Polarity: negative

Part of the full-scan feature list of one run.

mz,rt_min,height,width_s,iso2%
450.768,0.10,7.1e0,5,-
303.789,0.12,2.0e1,14,-
178.848,0.12,1.2e1,10,-
524.706,0.15,6.1e0,8,-
699.477,0.17,5.1e0,9,-
301.783,0.19,2.1e1,5,-
251.810,0.19,8.7e0,9,-
245.855,0.19,6.1e0,7,-
589.563,0.22,5.1e0,10,-
598.647,0.22,5.1e0,6,-
219.824,0.24,8.1e0,7,-
186.887,0.24,7.1e0,5,-
312.791,0.26,1.2e1,7,-
445.673,0.26,6.1e0,13,-
310.776,0.27,1.5e1,7,-
202.894,0.27,6.2e0,9,-
314.758,0.27,4.9e0,9,-
310.781,0.29,1.9e1,9,-
300.782,0.29,1.8e1,8,-
142.897,0.29,1.5e1,5,-
202.898,0.29,8.1e0,16,-
380.715,0.29,7.1e0,6,-
531.661,0.29,5.3e0,11,-
394.660,0.29,3.0e0,11,-
122.970,0.31,1.8e1,28,-
356.723,0.31,1.0e1,14,-
321.756,0.31,8.1e0,11,-
176.885,0.31,6.0e0,8,-
359.711,0.32,1.5e1,10,-
117.928,0.32,6.1e0,7,-
368.723,0.32,6.1e0,7,-
560.705,0.32,4.1e0,5,-
146.938,0.34,1.0e1,9,-
352.846,0.34,8.1e0,5,-
679.614,0.34,6.1e0,10,-
103.917,0.36,1.2e1,8,-
237.873,0.36,4.1e0,8,-
420.675,0.36,3.0e0,12,-
190.890,0.37,1.3e1,14,-
189.882,0.37,1.0e1,8,-
243.809,0.37,6.8e0,9,-
176.853,0.39,1.2e1,7,-
178.883,0.39,7.5e0,11,-
358.727,0.41,1.3e1,7,-
452.667,0.41,7.6e0,11,-
154.949,0.41,5.1e0,11,-
116.928,0.44,1.9e1,31,-
437.670,0.44,5.1e0,10,-
299.784,0.46,1.3e1,9,-
446.772,0.46,4.1e0,9,-
247.936,0.48,2.0e1,13,-
103.922,0.48,9.1e0,17,-
444.688,0.48,8.1e0,8,-
227.824,0.48,4.1e0,11,-
674.501,0.48,4.1e0,12,-
306.870,0.49,1.0e1,6,-
300.790,0.51,1.9e1,8,-
364.706,0.51,1.1e1,7,-
100.933,0.51,5.3e0,15,-
303.784,0.53,2.2e1,5,-
363.717,0.53,2.0e1,8,-
675.575,0.53,1.0e1,9,-
453.668,0.53,7.1e0,9,-
115.916,0.53,6.1e0,9,-
166.892,0.53,5.1e0,9,-
272.799,0.54,6.1e0,12,-
362.725,0.56,1.5e1,5,-
192.886,0.56,7.1e0,8,-
323.740,0.56,5.8e0,6,-
602.542,0.56,5.1e0,6,-
723.470,0.56,4.1e0,8,-
102.946,0.58,1.5e1,35,-
148.898,0.58,1.5e1,12,-
296.782,0.58,1.2e1,9,-
321.780,0.58,7.1e0,11,-
603.609,0.58,5.1e0,9,-
663.496,0.58,4.1e0,8,-
447.674,0.60,1.0e1,11,-
402.711,0.60,9.2e0,8,-
180.839,0.60,5.7e0,10,-
220.827,0.61,1.6e1,7,-
454.694,0.61,7.3e0,12,-
163.883,0.63,1.2e1,8,-
538.710,0.65,5.1e0,9,-
692.914,0.94,1.9e1,8,-
288.901,0.95,1.7e1,7,-
598.995,0.99,1.9e1,11,-
177.927,1.00,1.5e1,7,-
362.919,1.02,1.9e1,8,-
247.941,1.04,1.4e1,7,-
342.858,1.05,1.2e1,7,-
134.022,1.07,2.0e1,6,-
532.873,1.07,1.8e1,12,-
140.897,1.09,2.2e1,28,-
334.823,1.09,2.2e1,16,-
394.793,1.09,2.1e1,7,-
377.867,1.09,1.7e1,4,-
790.651,1.09,8.0e0,7,-
512.882,1.11,2.3e1,5,-
536.880,1.11,2.2e1,11,-
635.762,1.11,1.5e1,10,-
504.785,1.11,1.2e1,5,-
323.963,1.12,2.1e1,7,-
331.822,1.12,1.2e1,9,-
396.778,1.14,2.2e1,10,-
141.973,1.14,1.6e1,10,-
332.818,1.14,1.6e1,10,-
143.897,1.17,2.2e1,22,-
247.935,1.21,2.0e1,19,-
145.898,1.21,1.7e1,22,-
112.985,1.21,8.1e0,12,-
240.859,1.24,1.8e1,10,-
137.004,1.28,1.4e1,11,-
298.782,1.28,1.1e1,10,-
188.880,1.28,9.8e0,9,-
142.892,1.29,1.4e1,18,-
148.902,1.31,1.2e1,8,-
230.932,1.31,9.4e0,8,-
307.780,1.36,1.9e1,14,-
167.018,1.36,1.8e1,5,-
303.790,1.38,1.5e1,11,-
240.863,1.38,1.1e1,8,-
801.035,1.45,1.7e1,4,-
129.018,1.46,2.1e1,5,-
565.833,1.46,1.0e1,5,-
418.795,1.48,2.2e1,7,-
417.806,1.48,1.8e1,7,-
145.896,1.53,1.5e1,16,-
112.988,1.53,8.1e0,4,-
303.779,1.56,2.2e1,7,-
200.945,1.60,1.6e1,9,-
313.806,1.60,1.1e1,7,-
146.896,1.62,2.2e1,5,-
244.941,1.62,2.2e1,5,-
628.784,1.62,9.9e0,7,-
691.881,1.63,2.1e1,5,-
485.793,1.63,1.8e1,7,-
240.940,1.63,1.8e1,5,-
416.858,1.63,1.7e1,6,-
169.914,1.63,1.5e1,4,-
334.824,1.63,1.2e1,5,-
325.933,1.63,1.2e1,7,-
618.714,1.63,8.3e0,7,-
178.851,1.65,1.4e1,12,-
216.900,1.67,1.1e1,11,-
148.896,1.68,1.1e1,12,-
116.963,1.68,7.1e0,18,-
396.832,1.70,1.5e1,9,-
140.900,1.70,1.4e1,19,-
188.884,1.73,1.6e1,5,-
303.783,1.75,2.1e1,10,-
102.939,1.75,7.1e0,10,-
346.858,1.75,6.1e0,8,-
322.748,1.84,8.1e0,10,-
232.817,1.84,6.1e0,9,-
145.899,1.85,1.0e1,12,-
142.895,1.89,1.7e1,6,-
102.948,1.89,1.1e1,14,-
242.863,1.89,9.7e0,6,-
220.828,1.89,6.6e0,9,-
216.829,1.90,9.1e0,11,-
305.783,1.92,2.0e1,9,-
137.008,1.94,1.8e1,8,-
299.781,1.94,1.2e1,12,-
742.201,1.97,2.1e1,4,-
218.832,1.97,1.2e1,9,-
216.823,1.97,8.1e0,11,-
303.788,1.99,1.8e1,5,-
145.895,1.99,1.3e1,15,-
176.855,2.01,1.5e1,8,-
240.862,2.04,1.4e1,28,-
259.816,2.04,7.1e0,8,-
310.780,2.06,1.1e1,7,-
242.865,2.06,8.1e0,8,-
140.897,2.07,1.8e1,18,-
324.748,2.07,4.1e0,5,-
140.901,2.09,2.1e1,11,-
163.886,2.11,1.1e1,6,-
394.797,2.11,8.5e0,7,-
217.823,2.11,6.1e0,9,-
392.831,2.13,9.1e0,13,-
308.781,2.14,2.2e1,12,-
102.944,2.14,1.6e1,11,-
176.894,2.16,6.2e0,10,-
142.892,2.19,2.3e1,11,-
146.934,2.19,1.3e1,17,-
180.848,2.19,7.1e0,7,-
307.781,2.21,1.7e1,7,-
246.854,2.24,1.4e1,8,-
358.723,2.24,8.1e0,11,-
218.826,2.26,1.2e1,24,-
296.785,2.26,8.1e0,13,-
190.883,2.28,1.2e1,10,-
192.891,2.28,7.1e0,14,-
145.900,2.33,1.3e1,12,-
140.900,2.35,1.7e1,10,-
388.827,2.35,5.7e0,7,-
214.831,2.36,7.1e0,16,-
101.967,2.41,7.1e0,9,-
102.952,2.41,7.1e0,9,-
